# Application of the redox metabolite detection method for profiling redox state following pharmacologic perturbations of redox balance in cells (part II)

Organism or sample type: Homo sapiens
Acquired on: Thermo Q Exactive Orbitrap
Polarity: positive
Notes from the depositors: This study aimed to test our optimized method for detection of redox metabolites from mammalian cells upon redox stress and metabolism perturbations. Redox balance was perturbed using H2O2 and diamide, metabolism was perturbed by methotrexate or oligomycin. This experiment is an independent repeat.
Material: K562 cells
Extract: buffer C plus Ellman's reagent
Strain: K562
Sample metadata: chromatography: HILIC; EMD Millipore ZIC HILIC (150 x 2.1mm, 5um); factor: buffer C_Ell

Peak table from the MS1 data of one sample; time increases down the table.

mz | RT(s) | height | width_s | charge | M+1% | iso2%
74.094 | 7 | 7.2e5 | 19 | - | - | -
194.997 | 8 | 1.0e5 | 31 | - | - | -
165.991 | 10 | 9.6e4 | 30 | - | - | -
226.904 | 10 | 5.4e4 | 45 | - | - | -
710.590 | 10 | 5.1e4 | 28 | - | - | -
186.952 | 11 | 1.9e5 | 28 | - | - | -
208.934 | 11 | 1.8e5 | 34 | - | - | -
188.948 | 11 | 9.2e4 | 15 | - | - | -
238.059 | 13 | 5.0e4 | 7 | - | - | -
223.063 | 13 | 4.8e4 | 15 | - | - | -
214.180 | 13 | 4.7e4 | 82 | - | - | -
193.002 | 14 | 2.9e5 | 33 | - | - | -
230.916 | 14 | 1.7e5 | 58 | - | - | -
139.988 | 14 | 8.1e4 | 13 | - | - | -
337.295 | 14 | 5.1e4 | 68 | - | - | -
183.017 | 14 | 5.1e4 | 7 | - | - | -
202.963 | 14 | 4.7e4 | 19 | - | - | -
74.080 | 17 | 1.9e5 | 12 | - | - | -
232.169 | 19 | 5.0e4 | 21 | - | - | -
411.178 | 19 | 4.8e4 | 13 | - | - | -
153.050 | 19 | 4.7e4 | 51 | - | - | -
400.096 | 20 | 5.9e4 | 27 | - | - | -
399.393 | 20 | 5.2e4 | 15 | - | - | -
74.104 | 22 | 1.1e5 | 10 | - | - | -
533.386 | 22 | 5.4e4 | 19 | - | - | -
114.091 | 23 | 6.3e5 | 81 | - | - | -
180.981 | 23 | 7.0e4 | 58 | - | - | -
427.424 | 23 | 5.7e4 | 22 | - | - | -
73.065 | 23 | 4.9e4 | 56 | - | - | -
177.054 | 28 | 5.6e4 | 45 | - | - | -
492.453 | 28 | 5.1e4 | 55 | - | - | -
74.166 | 28 | 5.0e4 | 16 | - | - | -
144.927 | 29 | 4.9e5 | 16 | - | - | -
177.045 | 29 | 5.0e4 | 35 | - | - | -
196.126 | 29 | 4.8e4 | 56 | - | - | -
352.320 | 31 | 4.9e4 | 40 | - | - | -
183.101 | 31 | 4.8e4 | 36 | - | - | -
139.106 | 31 | 4.7e4 | 43 | - | - | -
214.099 | 32 | 5.6e4 | 49 | - | - | -
274.910 | 35 | 1.7e5 | 29 | - | - | -
400.243 | 35 | 5.6e4 | 82 | - | - | -
144.927 | 37 | 5.0e5 | 24 | - | - | -
150.027 | 37 | 5.3e4 | 17 | - | - | -
256.263 | 37 | 5.3e4 | 45 | - | - | -
74.104 | 38 | 9.1e4 | 29 | - | - | -
214.252 | 40 | 5.4e4 | 46 | - | - | -
149.013 | 41 | 6.2e4 | 49 | - | - | -
362.022 | 41 | 5.3e4 | 38 | - | - | -
356.855 | 43 | 5.2e4 | 21 | - | - | -
103.955 | 43 | 5.0e4 | 43 | - | - | -
146.980 | 46 | 1.8e5 | 78 | - | - | -
113.107 | 47 | 1.0e6 | 19 | - | - | -
144.982 | 49 | 4.1e5 | 88 | - | - | -
74.184 | 49 | 5.2e4 | 39 | - | - | -
252.122 | 49 | 4.7e4 | 37 | - | - | -
107.967 | 50 | 6.1e4 | 30 | - | - | -
74.114 | 53 | 1.8e5 | 42 | - | - | -
403.305 | 55 | 5.4e4 | 12 | - | - | -
210.181 | 56 | 1.9e5 | 25 | - | - | -
284.813 | 65 | 5.5e4 | 22 | - | - | -
424.362 | 65 | 5.0e4 | 51 | - | - | -
492.453 | 67 | 4.7e4 | 28 | - | - | -
184.889 | 70 | 2.6e5 | 39 | - | - | -
162.907 | 70 | 1.5e5 | 40 | - | - | -
224.881 | 70 | 1.3e5 | 36 | - | - | -
399.393 | 70 | 5.0e4 | 49 | - | - | -
194.140 | 70 | 4.9e4 | 71 | - | - | -
174.127 | 72 | 6.5e4 | 24 | - | - | -
240.855 | 72 | 5.3e4 | 37 | - | - | -
446.347 | 74 | 6.0e4 | 58 | - | - | -
200.863 | 78 | 7.6e4 | 35 | - | - | -
168.946 | 78 | 7.3e4 | 28 | - | - | -
296.051 | 78 | 5.1e4 | 26 | - | - | -
290.852 | 83 | 6.9e4 | 26 | - | - | -
447.346 | 85 | 9.0e4 | 22 | - | - | -
738.622 | 85 | 4.9e4 | 24 | - | - | -
234.917 | 87 | 1.5e5 | 31 | - | - | -
250.891 | 87 | 7.5e4 | 26 | - | - | -
171.100 | 87 | 5.0e4 | 17 | - | - | -
170.117 | 87 | 4.7e4 | 11 | - | - | -
237.196 | 89 | 6.3e5 | 99 | 1 | 18 | -
274.910 | 89 | 7.9e4 | 26 | - | - | -
167.106 | 89 | 6.3e4 | 26 | - | - | -
388.253 | 89 | 5.3e4 | 24 | - | - | -
200.164 | 89 | 5.1e4 | 20 | - | - | -
154.086 | 89 | 4.8e4 | 11 | - | - | -
137.107 | 91 | 5.0e4 | 20 | - | - | -
74.099 | 94 | 3.2e5 | 9 | - | - | -
575.501 | 96 | 5.6e5 | 9 | - | - | -
625.517 | 98 | 7.8e5 | 9 | - | - | -
685.201 | 98 | 7.1e5 | 9 | - | - | -
791.537 | 100 | 1.0e6 | 9 | - | - | -
798.597 | 100 | 9.7e5 | 15 | 1 | 70 | -
858.595 | 100 | 9.5e5 | 11 | - | - | -
89.842 | 100 | 9.2e5 | 13 | - | - | -
517.387 | 100 | 9.1e5 | 11 | - | - | -
882.598 | 100 | 9.0e5 | 9 | - | - | -
742.535 | 100 | 8.8e5 | 28 | - | - | -
512.414 | 100 | 8.7e5 | 11 | - | - | -
770.564 | 100 | 8.5e5 | 19 | - | - | -
738.504 | 100 | 8.4e5 | 15 | - | - | -
468.388 | 100 | 8.3e5 | 13 | - | - | -
86.951 | 100 | 8.3e5 | 13 | - | - | -
684.200 | 100 | 8.2e5 | 9 | - | - | -
87.175 | 100 | 8.0e5 | 9 | - | - | -
488.324 | 100 | 7.9e5 | 13 | - | - | -
841.647 | 100 | 7.8e5 | 15 | - | - | -
89.618 | 100 | 7.0e5 | 11 | - | - | -
674.509 | 100 | 7.0e5 | 11 | - | - | -
732.617 | 100 | 7.0e5 | 9 | - | - | -
822.631 | 100 | 6.8e5 | 15 | - | - | -
797.619 | 100 | 6.8e5 | 13 | - | - | -
800.650 | 100 | 6.4e5 | 17 | - | - | -
89.616 | 100 | 6.1e5 | 13 | - | - | -
504.319 | 100 | 5.9e5 | 9 | - | - | -
561.413 | 100 | 5.8e5 | 13 | - | - | -
86.950 | 100 | 5.8e5 | 15 | - | - | -
728.555 | 100 | 5.7e5 | 23 | - | - | -
89.840 | 100 | 5.5e5 | 15 | - | - | -
190.145 | 100 | 5.4e5 | 21 | - | - | -
496.419 | 100 | 5.1e5 | 11 | - | - | -
816.586 | 100 | 5.0e5 | 9 | - | - | -
87.174 | 100 | 4.8e5 | 17 | - | - | -
700.525 | 100 | 4.6e5 | 19 | - | - | -
532.350 | 100 | 4.5e5 | 11 | - | - | -
92.509 | 100 | 4.2e5 | 11 | - | - | -
92.732 | 100 | 3.9e5 | 13 | - | - | -
86.726 | 100 | 3.8e5 | 9 | - | - | -
89.728 | 100 | 3.3e5 | 11 | - | - | -
92.843 | 100 | 3.1e5 | 9 | - | - | -
764.556 | 102 | 1.0e6 | 11 | 1 | 68 | -
842.658 | 102 | 1.0e6 | 34 | - | - | -
692.519 | 102 | 9.6e5 | 13 | - | - | -
84.730 | 102 | 9.5e5 | 19 | - | - | -
445.329 | 102 | 8.5e5 | 11 | - | - | -
444.297 | 102 | 8.4e5 | 11 | - | - | -
352.320 | 102 | 7.0e5 | 15 | - | - | -
460.293 | 102 | 6.5e5 | 13 | - | - | -
87.621 | 102 | 5.8e5 | 17 | - | - | -
691.508 | 102 | 5.8e5 | 13 | - | - | -
81.618 | 102 | 5.2e5 | 11 | - | - | -
556.440 | 102 | 5.1e5 | 9 | - | - | -
802.591 | 102 | 4.5e5 | 9 | - | - | -
700.569 | 102 | 4.5e5 | 15 | - | - | -
82.951 | 102 | 4.1e5 | 11 | - | - | -
82.730 | 102 | 4.0e5 | 15 | - | - | -
79.839 | 102 | 4.0e5 | 11 | - | - | -
78.614 | 102 | 3.9e5 | 19 | - | - | -
81.616 | 102 | 3.8e5 | 15 | - | - | -
82.950 | 102 | 3.6e5 | 15 | - | - | -
81.169 | 102 | 3.6e5 | 13 | - | - | -
89.729 | 102 | 3.5e5 | 11 | - | - | -
78.279 | 102 | 3.5e5 | 15 | - | - | -
78.278 | 102 | 3.2e5 | 11 | - | - | -
90.513 | 102 | 3.2e5 | 13 | - | - | -
75.389 | 102 | 2.5e5 | 13 | - | - | -
78.502 | 104 | 1.1e6 | 17 | - | - | -
821.621 | 104 | 1.0e6 | 15 | - | - | -
424.362 | 104 | 8.9e5 | 13 | - | - | -
78.174 | 104 | 8.6e5 | 28 | - | - | -
87.623 | 104 | 7.6e5 | 26 | - | - | -
416.266 | 104 | 7.4e5 | 11 | - | - | -
796.580 | 104 | 7.3e5 | 15 | - | - | -
125.000 | 104 | 7.2e5 | 19 | - | - | -
730.570 | 104 | 7.0e5 | 17 | - | - | -
401.340 | 104 | 6.9e5 | 13 | - | - | -
82.955 | 104 | 6.8e5 | 13 | - | - | -
769.553 | 104 | 6.5e5 | 30 | - | - | -
336.310 | 104 | 6.4e5 | 13 | - | - | -
462.181 | 104 | 4.9e5 | 6 | - | - | -
380.336 | 104 | 4.6e5 | 11 | - | - | -
740.554 | 104 | 4.5e5 | 9 | - | - | -
79.840 | 104 | 4.1e5 | 15 | - | - | -
820.581 | 104 | 3.9e5 | 17 | - | - | -
82.731 | 104 | 3.4e5 | 23 | - | - | -
83.066 | 104 | 3.1e5 | 21 | - | - | -
87.061 | 104 | 3.0e5 | 11 | - | - | -
81.728 | 104 | 2.9e5 | 13 | - | - | -
84.843 | 104 | 2.4e5 | 8 | - | - | -
84.842 | 104 | 2.2e5 | 8 | - | - | -
689.557 | 106 | 1.1e6 | 23 | - | - | -
690.504 | 106 | 9.8e5 | 26 | - | - | -
332.206 | 106 | 7.8e5 | 11 | - | - | -
78.173 | 106 | 6.4e5 | 30 | - | - | -
749.614 | 106 | 6.0e5 | 13 | - | - | -
326.304 | 106 | 5.9e5 | 13 | - | - | -
82.954 | 106 | 5.8e5 | 17 | - | - | -
717.590 | 106 | 5.0e5 | 8 | - | - | -
650.437 | 106 | 4.9e5 | 13 | - | - | -
843.661 | 106 | 4.9e5 | 25 | - | - | -
771.569 | 106 | 4.4e5 | 17 | - | - | -
83.067 | 106 | 3.2e5 | 17 | - | - | -
77.950 | 106 | 2.9e5 | 11 | - | - | -
474.008 | 109 | 9.7e5 | 8 | - | - | -
791.621 | 109 | 7.9e5 | 28 | - | - | -
585.269 | 109 | 7.8e5 | 11 | - | - | -
466.328 | 109 | 7.6e5 | 21 | - | - | -
570.354 | 109 | 6.2e5 | 17 | - | - | -
502.040 | 109 | 4.9e5 | 11 | - | - | -
360.180 | 109 | 4.7e5 | 11 | - | - | -
